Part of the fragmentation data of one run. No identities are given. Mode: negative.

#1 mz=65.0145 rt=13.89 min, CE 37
```
65.014;100,
64.007;5
```

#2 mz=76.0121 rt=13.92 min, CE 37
```
76.012;100,
72.692;14,
52.482;11,
61.542;9,
69.812;9
```

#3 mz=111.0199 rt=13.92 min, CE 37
```
64.019;100,
111.020;96,
72.511;54,
50.852;45,
67.115;44
```

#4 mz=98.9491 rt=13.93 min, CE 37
```
98.949;100,
82.954;4
```

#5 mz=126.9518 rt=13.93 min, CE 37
```
126.905;100
```

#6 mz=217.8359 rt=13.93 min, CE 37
```
217.836;100,
126.905;51,
121.008;4,
78.093;3
```

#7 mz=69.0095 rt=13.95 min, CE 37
```
69.010;100,
55.068;3,
56.044;3
```

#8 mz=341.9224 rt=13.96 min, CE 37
```
126.905;100
```

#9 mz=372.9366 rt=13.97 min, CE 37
```
126.905;100,
71.988;3
```

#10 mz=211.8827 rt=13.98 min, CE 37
```
126.905;100,
211.882;10
```

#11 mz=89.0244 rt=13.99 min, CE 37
```
89.024;100,
72.077;16
```

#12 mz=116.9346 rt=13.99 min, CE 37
```
116.935;100,
73.030;54,
90.010;7,
90.018;6,
58.975;5
```

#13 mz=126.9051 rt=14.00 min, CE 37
```
126.905;100
```

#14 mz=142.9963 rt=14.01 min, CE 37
```
75.009;100,
67.663;11,
116.026;10,
109.384;10,
60.130;10,
98.479;10,
53.657;9
```

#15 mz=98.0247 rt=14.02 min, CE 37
```
77.975;100,
72.740;82,
98.024;67,
62.570;62,
93.650;60,
52.949;57,
73.607;56,
72.831;53
```

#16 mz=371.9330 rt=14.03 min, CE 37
```
126.905;100
```

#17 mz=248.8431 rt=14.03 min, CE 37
```
98.949;100,
248.843;14,
126.905;10
```

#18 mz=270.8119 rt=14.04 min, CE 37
```
126.905;100,
270.813;4
```

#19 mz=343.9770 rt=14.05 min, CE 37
```
98.949;100,
150.118;7,
126.905;6,
82.953;6,
84.069;5,
54.080;5
```

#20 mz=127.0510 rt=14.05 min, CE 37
```
126.905;100
```

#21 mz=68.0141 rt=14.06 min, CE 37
```
68.014;100,
50.003;99
```

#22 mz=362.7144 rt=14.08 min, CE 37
```
362.715;100,
126.905;73,
102.556;5,
72.578;5,
82.801;4,
64.614;4,
103.592;4,
74.872;4,
58.196;4,
117.976;4
```

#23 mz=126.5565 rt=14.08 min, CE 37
```
126.905;100
```

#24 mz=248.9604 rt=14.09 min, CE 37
```
98.949;100,
126.905;10,
112.986;4
```

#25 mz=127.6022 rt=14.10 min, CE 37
```
72.358;100,
68.876;74
```

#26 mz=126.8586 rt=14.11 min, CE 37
```
126.905;100,
127.052;1
```

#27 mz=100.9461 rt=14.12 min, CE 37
```
100.946;100,
84.951;4
```

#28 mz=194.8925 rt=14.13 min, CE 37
```
126.905;100,
194.892;3
```

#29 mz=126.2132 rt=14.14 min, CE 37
```
126.216;100,
68.606;19
```

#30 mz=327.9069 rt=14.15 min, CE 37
```
126.905;100
```

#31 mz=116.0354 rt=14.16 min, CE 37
```
89.015;100,
65.015;8,
54.972;8
```

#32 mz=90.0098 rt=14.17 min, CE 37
```
90.010;100,
83.536;11
```

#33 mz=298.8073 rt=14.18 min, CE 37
```
126.905;100,
71.216;100,
208.409;20,
97.390;19,
123.636;19,
249.431;19,
115.472;18,
72.843;18,
51.962;18,
107.369;17
```

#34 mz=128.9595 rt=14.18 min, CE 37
```
74.642;100,
102.842;81,
61.768;78
```

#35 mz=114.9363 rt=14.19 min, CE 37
```
114.936;100,
72.322;3,
97.945;2,
107.218;2,
51.154;2,
60.775;2,
77.699;2
```

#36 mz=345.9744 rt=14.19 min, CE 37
```
100.946;100,
252.698;21,
88.233;18,
59.382;17,
155.795;17,
59.550;16,
91.889;15,
60.677;15,
52.635;14
```

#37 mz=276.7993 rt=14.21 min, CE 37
```
126.905;100,
276.799;93
```

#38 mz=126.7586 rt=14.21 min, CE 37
```
126.905;100,
127.050;1
```

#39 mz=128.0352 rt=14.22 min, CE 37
```
128.035;100,
71.633;31,
125.889;7,
50.534;7,
63.951;6
```

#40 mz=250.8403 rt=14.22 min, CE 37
```
100.946;100,
250.840;14,
126.905;11
```

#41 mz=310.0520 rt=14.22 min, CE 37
```
102.056;100,
126.905;32,
170.043;22,
174.077;21,
69.970;18,
286.172;17,
112.986;16,
89.961;16
```

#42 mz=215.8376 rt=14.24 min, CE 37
```
215.838;100,
126.905;52
```

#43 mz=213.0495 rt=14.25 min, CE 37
```
145.062;100,
170.913;20,
88.123;17,
83.944;17
```

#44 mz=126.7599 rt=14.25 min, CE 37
```
126.905;100,
127.049;1
```

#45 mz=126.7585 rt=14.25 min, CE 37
```
126.905;100,
127.051;1
```

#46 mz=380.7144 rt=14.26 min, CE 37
```
126.905;100,
380.715;13
```

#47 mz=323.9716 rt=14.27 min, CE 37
```
126.905;100,
165.890;4,
251.951;3
```

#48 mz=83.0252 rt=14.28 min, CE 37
```
83.025;100,
72.502;4,
74.789;2,
74.815;2,
75.642;2
```

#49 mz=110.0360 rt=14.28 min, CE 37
```
58.029;100,
107.400;70,
82.232;69
```

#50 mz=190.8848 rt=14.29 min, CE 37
```
190.885;100,
174.890;31,
155.455;3,
58.579;3,
103.209;3
```

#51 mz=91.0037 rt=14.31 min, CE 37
```
67.306;100,
82.163;96,
74.642;85
```

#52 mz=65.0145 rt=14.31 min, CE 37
```
65.014;100,
64.007;7
```

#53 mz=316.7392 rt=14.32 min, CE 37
```
316.739;100,
126.905;26,
71.048;11,
112.986;11,
95.051;2,
95.045;2
```

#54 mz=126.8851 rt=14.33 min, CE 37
```
126.905;100,
127.048;1
```

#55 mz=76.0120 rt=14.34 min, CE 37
```
76.012;100,
72.692;13,
51.453;10,
64.726;10,
55.167;9,
68.604;8
```

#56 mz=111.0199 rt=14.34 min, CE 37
```
111.020;100,
64.019;77,
56.960;56
```

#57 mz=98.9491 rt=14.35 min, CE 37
```
98.949;100,
82.954;4
```

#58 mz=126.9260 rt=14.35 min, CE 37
```
126.905;100,
127.050;1
```

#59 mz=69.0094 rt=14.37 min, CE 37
```
69.009;100,
51.430;3,
51.853;3
```

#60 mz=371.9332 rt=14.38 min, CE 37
```
126.905;100,
71.110;7
```

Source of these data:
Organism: Mus musculus
MS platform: Thermo Q Exactive Plus Orbitrap
Time: 60 min after glutamine
Material: primary hepatocytes
Genotype: GLS2 knockout
Treatment: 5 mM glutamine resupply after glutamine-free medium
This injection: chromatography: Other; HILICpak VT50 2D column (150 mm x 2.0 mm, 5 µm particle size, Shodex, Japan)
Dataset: GLS2KO vs WT mouse hepatocytes
